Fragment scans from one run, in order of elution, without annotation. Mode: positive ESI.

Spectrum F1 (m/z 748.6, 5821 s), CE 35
729.9 100
712.3 57
518.2 54
701.6 52
731.4 32
436.8 32
309.4 30
561.5 25
695.0 24
645.4 24
730.7 23
688.7 21
442.2 20
456.4 20
278.4 18
662.0 18
340.4 18
676.7 17
631.6 15
359.2 15
468.3 15
587.6 14

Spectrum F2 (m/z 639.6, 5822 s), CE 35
623.6 100
333.5 76
389.2 45
390.4 44
391.5 38
607.3 38
335.5 37
406.9 30
413.2 26
622.3 25
613.8 25
612.7 25
567.3 23
425.4 22
483.5 22
369.5 21
388.2 21
334.8 20
405.9 20
583.7 20
407.8 18
595.9 18

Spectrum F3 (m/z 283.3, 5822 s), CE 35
265.1 100
247.2 61
135.1 32
266.2 28
95.0 19
149.0 15
121.0 12
225.0 12
248.3 11
109.0 11
123.0 9
137.0 9
151.2 9
273.7 8
96.9 7
101.0 7
169.0 7
133.0 6
191.2 6
213.2 6
81.0 6
165.2 6

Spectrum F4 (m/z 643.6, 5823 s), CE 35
335.3 100
625.3 77
643.8 35
599.5 33
336.4 30
308.5 24
594.2 23
583.0 22
626.5 21
333.2 18
410.8 15
309.4 15
625.9 14
607.9 13
313.1 12
325.3 11
597.7 11
225.1 11
207.1 10
446.0 10
355.4 10
513.3 9

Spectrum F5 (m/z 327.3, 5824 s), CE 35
310.2 100
309.5 13
282.2 11
292.3 6
214.1 6
250.2 5
249.2 5
128.9 5
228.1 4
213.1 3
111.0 3
130.0 3
144.0 3
138.0 3
227.2 2
297.1 2
97.0 2
109.0 2
200.0 2
112.0 2
184.1 2
141.1 2

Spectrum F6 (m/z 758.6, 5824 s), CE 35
739.7 100
579.3 35
700.8 33
419.4 33
740.8 32
551.3 27
679.4 25
665.9 21
512.6 20
553.4 19
496.1 19
461.1 19
365.3 18
699.4 18
684.0 17
509.7 17
531.4 17
494.2 17
416.2 17
258.9 16
492.6 16
594.0 16

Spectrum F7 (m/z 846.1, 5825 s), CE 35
827.6 100
763.6 71
805.4 61
321.4 59
828.6 53
755.2 53
607.3 47
527.4 45
342.8 42
801.5 40
673.6 38
644.6 36
800.7 29
526.6 28
660.6 26
403.2 24
415.3 22
378.3 21
829.8 21
692.0 20
589.9 20
435.4 20

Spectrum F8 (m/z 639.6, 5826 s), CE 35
389.2 100
621.5 77
407.1 54
387.3 39
611.6 31
406.4 22
369.2 19
622.3 15
371.3 10
367.2 8
579.6 8
404.8 7
567.4 7
565.2 7
623.2 7
403.6 7
593.7 6
553.4 6
345.3 6
253.1 5
425.6 5
441.4 5

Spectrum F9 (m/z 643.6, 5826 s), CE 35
335.5 100
336.4 42
625.5 36
626.5 24
607.3 16
476.0 14
430.2 14
585.3 13
643.7 12
586.0 11
507.1 11
309.3 10
575.2 10
527.4 9
201.1 9
365.0 8
600.4 8
455.5 8
283.5 8
495.7 7
549.5 7
597.4 7

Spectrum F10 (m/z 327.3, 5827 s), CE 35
310.3 100
282.2 10
309.4 8
214.0 7
250.2 6
228.2 5
292.4 5
128.9 4
144.1 4
156.0 3
129.9 3
200.1 3
213.0 3
110.8 2
227.1 2
155.0 2
108.9 2
170.1 2
281.5 2
249.4 2
97.0 2
169.1 2

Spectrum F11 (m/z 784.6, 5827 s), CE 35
738.4 100
702.1 63
583.3 62
768.6 50
325.3 42
504.4 42
596.7 38
522.5 35
654.3 35
608.6 32
612.3 32
754.2 31
353.4 30
659.3 28
679.8 27
765.7 26
748.6 26
740.0 25
505.3 22
521.5 22
725.7 21
405.9 21

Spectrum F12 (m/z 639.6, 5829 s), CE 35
389.3 100
621.5 85
407.1 41
387.2 31
611.6 27
371.2 13
369.3 11
406.3 9
457.6 6
554.5 6
603.3 6
319.0 6
533.4 5
205.0 5
567.4 5
579.8 5
429.5 4
559.6 4
383.4 4
303.3 4
404.8 4
317.1 4

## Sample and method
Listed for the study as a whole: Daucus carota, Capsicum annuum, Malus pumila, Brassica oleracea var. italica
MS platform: LTQ-FT (Thermo Fisher Scientific)
Sample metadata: tissue: flesh of fruit; organism: Vitis sp.; isolate: KDRI2022_SE62_KP007
Dataset: LC-MS analysis of 15 vegetables and fruits
Accession: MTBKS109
